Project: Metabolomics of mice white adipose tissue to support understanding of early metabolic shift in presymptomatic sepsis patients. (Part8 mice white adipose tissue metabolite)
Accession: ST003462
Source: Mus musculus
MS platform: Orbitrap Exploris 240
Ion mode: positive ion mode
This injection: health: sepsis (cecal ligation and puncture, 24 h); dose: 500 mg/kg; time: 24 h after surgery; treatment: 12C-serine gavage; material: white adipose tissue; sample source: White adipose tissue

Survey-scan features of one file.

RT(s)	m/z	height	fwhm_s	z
884	470.812	6.4e4	6	-
884	207.159	6.2e4	21	-
884	180.102	5.6e4	8	-
884	246.243	5.2e4	7	-
885	467.301	7.4e4	5	-
885	448.350	6.5e4	9	-
885	477.301	8.1e4	36	-
885	121.954	5.8e4	6	-
886	513.823	6.0e4	6	-
886	152.107	5.3e4	4	-
887	452.394	6.8e4	4	-
887	142.123	6.2e4	7	-
887	514.790	6.0e4	13	-
888	565.855	9.5e4	44	-
889	653.407	7.8e4	6	-
889	88.039	5.3e4	9	-
889	168.102	6.9e4	47	-
889	617.384	6.2e4	7	-
889	195.101	5.7e4	8	-
889	219.138	5.2e4	7	-
889	142.086	4.9e4	7	-
890	412.378	2.6e5	9	1
890	591.496	5.9e4	10	-
890	313.177	5.8e4	10	-
891	225.111	5.9e4	14	-
891	551.345	7.1e4	7	-
891	210.110	6.4e4	5	-
891	573.358	5.2e4	14	-
891	282.204	5.1e4	8	-
893	623.388	5.9e4	7	-
893	88.087	5.5e4	7	-
893	422.804	5.1e4	3	-
893	528.767	7.1e4	32	-
893	577.367	7.1e4	4	-
893	207.174	7.0e4	40	-
893	445.288	6.0e4	5	-
893	305.245	5.3e4	3	-
894	784.583	6.7e4	6	-
896	431.777	5.6e4	7	-
